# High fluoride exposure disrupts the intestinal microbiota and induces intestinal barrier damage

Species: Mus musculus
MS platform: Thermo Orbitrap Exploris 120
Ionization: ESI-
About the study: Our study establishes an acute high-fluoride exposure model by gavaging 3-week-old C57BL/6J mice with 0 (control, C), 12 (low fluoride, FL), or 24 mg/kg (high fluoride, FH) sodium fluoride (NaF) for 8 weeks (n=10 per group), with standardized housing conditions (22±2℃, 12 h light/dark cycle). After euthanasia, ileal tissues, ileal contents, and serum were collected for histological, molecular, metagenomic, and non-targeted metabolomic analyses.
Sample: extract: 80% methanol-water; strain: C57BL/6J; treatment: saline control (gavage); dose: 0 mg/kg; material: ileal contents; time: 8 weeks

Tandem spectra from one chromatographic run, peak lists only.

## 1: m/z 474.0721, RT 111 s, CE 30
145.931: 13
147.082: 4
218.999: 36
221.014: 39
237.009: 6
252.762: 4
265.004: 100

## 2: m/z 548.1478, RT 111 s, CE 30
164.071: 42
220.006: 49
267.099: 16
291.007: 100
309.017: 70
383.069: 34
384.187: 53
385.079: 11
401.079: 69
428.216: 19

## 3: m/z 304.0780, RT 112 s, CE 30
61.988: 100

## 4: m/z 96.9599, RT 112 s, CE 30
78.959: 1
96.960: 100

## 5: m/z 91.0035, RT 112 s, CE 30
44.998: 100

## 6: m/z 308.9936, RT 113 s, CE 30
101.941: 45
127.944: 5
145.931: 48
171.934: 13
219.014: 4
220.006: 100
238.017: 9
263.997: 38
282.006: 26

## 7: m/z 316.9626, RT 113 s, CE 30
61.988: 18
75.009: 6
103.920: 5
107.907: 100
123.901: 5
153.900: 5
271.008: 6
289.018: 7
299.019: 6
316.960: 9

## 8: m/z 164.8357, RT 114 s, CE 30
72.009: 27
91.055: 4
103.055: 4
147.045: 100
148.048: 10
164.836: 54

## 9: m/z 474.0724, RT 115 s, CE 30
135.071: 8
218.998: 33
221.014: 30
265.003: 100
338.074: 13

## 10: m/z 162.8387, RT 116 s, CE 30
44.998: 1
59.014: 1
91.055: 1
119.050: 1
162.839: 100

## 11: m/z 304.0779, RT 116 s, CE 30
54.989: 4
58.109: 4
61.988: 100
68.768: 4
181.355: 4

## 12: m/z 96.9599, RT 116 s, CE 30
78.959: 2
96.960: 100

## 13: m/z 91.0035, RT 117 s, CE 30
44.998: 100

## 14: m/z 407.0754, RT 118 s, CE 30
82.912: 4
96.960: 100
171.927: 3
361.032: 10

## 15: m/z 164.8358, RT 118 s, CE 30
72.009: 8
80.965: 2
91.055: 2
103.055: 2
121.029: 2
136.932: 1
147.045: 46
148.048: 3
164.836: 100

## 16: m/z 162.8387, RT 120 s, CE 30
59.014: 1
91.055: 1
119.050: 1
162.839: 100

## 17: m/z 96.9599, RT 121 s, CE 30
78.959: 2
96.960: 100

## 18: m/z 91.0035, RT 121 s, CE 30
44.998: 100

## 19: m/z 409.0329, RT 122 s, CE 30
254.972: 4
290.011: 5
363.027: 100

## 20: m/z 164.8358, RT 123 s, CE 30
72.009: 8
79.958: 1
80.965: 2
96.960: 3
147.045: 30
148.048: 3
164.836: 100

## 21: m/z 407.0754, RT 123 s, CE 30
96.960: 100
121.884: 3
128.035: 4
144.949: 4
361.032: 14

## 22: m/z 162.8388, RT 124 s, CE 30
59.014: 1
91.055: 1
119.050: 1
162.839: 100

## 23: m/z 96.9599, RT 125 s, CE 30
78.959: 2
96.960: 100

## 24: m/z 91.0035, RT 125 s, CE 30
44.998: 100

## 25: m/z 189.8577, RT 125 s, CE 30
61.988: 8
102.949: 13
143.865: 100
146.939: 5
161.876: 10
189.858: 12

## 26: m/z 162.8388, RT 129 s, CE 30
44.998: 1
59.014: 1
91.055: 1
119.050: 1
162.839: 100

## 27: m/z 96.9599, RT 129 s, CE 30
78.959: 2
96.960: 100

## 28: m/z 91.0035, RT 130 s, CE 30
44.998: 100

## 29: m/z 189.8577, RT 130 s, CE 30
61.988: 10
102.949: 13
143.865: 100
146.938: 3
161.876: 9
189.858: 12

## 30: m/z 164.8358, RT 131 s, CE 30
72.009: 3
79.958: 2
96.960: 3
119.049: 2
137.922: 2
147.045: 17
147.108: 2
148.049: 2
164.836: 100

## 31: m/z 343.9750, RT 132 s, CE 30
107.014: 3
170.940: 3
177.937: 11
270.006: 5
271.013: 4
272.022: 100
307.998: 55

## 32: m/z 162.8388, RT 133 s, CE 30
59.014: 1
91.055: 1
119.050: 1
162.839: 100

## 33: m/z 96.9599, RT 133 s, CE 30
78.959: 2
96.960: 100

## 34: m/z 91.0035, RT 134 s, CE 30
44.998: 100

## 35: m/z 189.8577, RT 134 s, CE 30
61.988: 8
102.948: 13
143.865: 100
146.938: 5
161.876: 10
189.858: 13

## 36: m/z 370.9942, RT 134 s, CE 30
97.918: 7
177.937: 13
271.014: 13
272.023: 100
307.999: 49

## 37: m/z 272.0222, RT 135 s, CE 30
242.011: 7
270.006: 100
272.023: 29

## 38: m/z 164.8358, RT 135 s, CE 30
72.009: 2
74.071: 2
96.960: 3
147.045: 15
164.836: 100

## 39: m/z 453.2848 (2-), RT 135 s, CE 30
217.860: 3
263.866: 5
361.917: 5
407.279: 100

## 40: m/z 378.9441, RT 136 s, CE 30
61.994: 4
160.842: 6
235.883: 5
271.014: 60
306.991: 100
333.228: 8

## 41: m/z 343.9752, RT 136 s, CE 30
177.936: 10
270.006: 3
272.022: 100
307.998: 63
343.979: 5

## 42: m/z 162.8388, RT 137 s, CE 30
59.014: 1
73.029: 1
91.055: 1
119.050: 1
162.839: 100

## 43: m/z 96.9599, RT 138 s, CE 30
78.959: 2
96.960: 100

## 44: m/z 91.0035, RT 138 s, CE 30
44.998: 100

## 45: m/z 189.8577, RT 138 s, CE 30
61.988: 9
102.949: 13
143.865: 100
146.938: 4
161.876: 9
189.858: 13

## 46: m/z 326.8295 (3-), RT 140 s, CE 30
110.021: 6
136.910: 100
146.937: 8
180.899: 53
204.237: 6
213.126: 14
283.179: 7
291.634: 7
900.045: 7
913.289: 7

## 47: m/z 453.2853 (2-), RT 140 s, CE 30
217.860: 5
263.867: 3
407.279: 100

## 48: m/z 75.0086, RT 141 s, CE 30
72.993: 1
75.009: 100

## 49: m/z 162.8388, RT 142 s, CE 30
59.014: 1
91.055: 2
104.848: 1
119.050: 1
125.873: 1
132.039: 1
137.045: 1
162.839: 100

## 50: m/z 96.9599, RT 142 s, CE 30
78.959: 3
96.960: 100

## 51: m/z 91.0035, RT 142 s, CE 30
44.998: 100

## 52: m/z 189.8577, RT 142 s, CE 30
61.988: 9
102.949: 12
143.865: 100
146.938: 5
161.876: 9
189.858: 11

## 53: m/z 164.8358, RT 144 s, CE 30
79.957: 2
80.965: 2
96.960: 2
130.083: 2
147.045: 10
164.836: 100

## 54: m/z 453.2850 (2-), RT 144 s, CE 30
217.860: 5
263.867: 4
407.279: 100
692.124: 3

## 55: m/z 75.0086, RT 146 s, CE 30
72.993: 1
75.009: 100

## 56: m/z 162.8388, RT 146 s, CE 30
44.998: 1
59.014: 2
91.055: 1
119.050: 1
162.839: 100

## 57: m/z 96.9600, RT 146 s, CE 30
78.959: 3
96.960: 100

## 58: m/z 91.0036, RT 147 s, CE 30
44.998: 100

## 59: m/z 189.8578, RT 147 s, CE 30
61.988: 9
102.949: 13
143.865: 100
146.939: 5
161.876: 8
189.858: 12

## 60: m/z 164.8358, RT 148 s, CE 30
72.009: 3
96.960: 3
103.054: 2
118.011: 2
119.049: 2
124.066: 2
147.045: 15
164.836: 100

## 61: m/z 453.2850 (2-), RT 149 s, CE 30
217.860: 4
263.866: 5
407.279: 100

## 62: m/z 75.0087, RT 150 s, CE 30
72.993: 1
75.009: 100

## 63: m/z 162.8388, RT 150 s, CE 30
44.998: 1
59.014: 1
91.055: 1
119.050: 1
162.839: 100

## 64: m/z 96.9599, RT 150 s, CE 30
78.959: 3
96.960: 100

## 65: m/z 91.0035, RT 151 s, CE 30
44.998: 100

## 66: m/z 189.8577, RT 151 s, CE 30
61.988: 8
102.949: 11
143.865: 100
146.938: 4
161.876: 10
189.858: 13

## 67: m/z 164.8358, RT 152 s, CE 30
117.890: 2
120.044: 2
147.045: 11
164.836: 100

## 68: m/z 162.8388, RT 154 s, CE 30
59.014: 1
91.055: 1
119.050: 1
162.839: 100

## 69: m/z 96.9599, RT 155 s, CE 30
78.959: 3
96.960: 100

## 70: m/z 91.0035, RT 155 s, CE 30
44.998: 100

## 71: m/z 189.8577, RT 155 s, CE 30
61.988: 9
102.949: 11
143.865: 100
146.938: 4
161.876: 10
189.858: 13

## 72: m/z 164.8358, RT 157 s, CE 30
64.982: 2
72.009: 2
78.942: 2
96.960: 1
121.030: 2
126.996: 1
147.044: 9
164.836: 100

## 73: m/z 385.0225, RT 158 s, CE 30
105.013: 6
165.018: 7
167.036: 11
172.109: 7
203.971: 5
245.983: 15
246.992: 100
253.046: 7
305.044: 14
385.022: 62

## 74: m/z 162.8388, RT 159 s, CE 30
59.069: 1
79.958: 1
91.055: 2
130.103: 1
140.065: 1
162.839: 100

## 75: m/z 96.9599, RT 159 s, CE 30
78.959: 3
96.960: 100

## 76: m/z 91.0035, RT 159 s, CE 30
44.998: 100

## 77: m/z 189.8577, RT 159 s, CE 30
61.988: 10
102.949: 12
143.865: 100
146.938: 3
161.876: 10
189.857: 13

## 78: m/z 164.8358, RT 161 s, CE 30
72.009: 2
120.045: 3
121.028: 2
136.041: 2
140.045: 2
147.045: 14
164.836: 100

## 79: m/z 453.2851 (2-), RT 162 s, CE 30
145.931: 3
206.320: 3
217.861: 6
407.279: 100
407.349: 4

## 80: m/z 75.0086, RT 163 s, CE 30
72.993: 1
75.009: 100

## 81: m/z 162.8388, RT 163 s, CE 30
43.059: 1
55.077: 1
59.014: 1
73.030: 1
79.957: 1
91.055: 2
162.839: 100

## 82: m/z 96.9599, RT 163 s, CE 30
78.959: 4
96.960: 100

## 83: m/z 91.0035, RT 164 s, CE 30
44.998: 100

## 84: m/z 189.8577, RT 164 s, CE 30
61.988: 10
102.949: 12
127.077: 4
143.865: 100
146.939: 4
161.876: 8
189.858: 12

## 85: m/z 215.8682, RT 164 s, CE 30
88.040: 19
127.870: 100
146.083: 11
172.866: 5

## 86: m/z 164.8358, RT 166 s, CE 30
95.948: 1
103.971: 2
119.050: 2
120.045: 2
147.045: 10
164.836: 100

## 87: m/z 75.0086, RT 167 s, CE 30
72.993: 1
75.009: 100

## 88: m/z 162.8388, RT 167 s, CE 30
59.014: 1
79.957: 1
80.965: 1
91.055: 1
119.050: 1
162.839: 100

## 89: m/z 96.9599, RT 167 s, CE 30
78.959: 4
96.960: 100

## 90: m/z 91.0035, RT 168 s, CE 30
44.998: 100

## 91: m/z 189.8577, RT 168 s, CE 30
61.988: 9
102.949: 11
127.076: 5
143.865: 100
161.875: 8
189.858: 12

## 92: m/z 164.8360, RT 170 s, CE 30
72.009: 2
80.965: 2
96.960: 2
102.905: 1
121.030: 2
147.045: 9
164.836: 100

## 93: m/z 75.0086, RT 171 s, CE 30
72.993: 1
75.009: 100

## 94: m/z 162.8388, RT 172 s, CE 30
59.014: 1
73.030: 1
79.957: 2
91.055: 1
119.050: 1
162.839: 100

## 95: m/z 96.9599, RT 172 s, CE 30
78.959: 4
96.960: 100

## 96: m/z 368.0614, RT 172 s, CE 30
61.988: 100
137.025: 18
167.035: 21
253.909: 6

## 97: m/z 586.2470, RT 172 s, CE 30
164.809: 6
213.123: 7
258.835: 6
414.198: 25
464.176: 68
476.178: 60
494.188: 100
538.226: 19
568.235: 59
586.244: 13

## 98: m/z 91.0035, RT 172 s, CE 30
44.998: 100

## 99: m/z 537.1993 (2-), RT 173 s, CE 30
127.051: 100
128.035: 10
211.037: 15
225.051: 46
391.135: 15
455.166: 18
477.181: 11
569.219: 13
685.272: 20
729.299: 12

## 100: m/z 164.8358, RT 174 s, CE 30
147.044: 8
164.836: 100
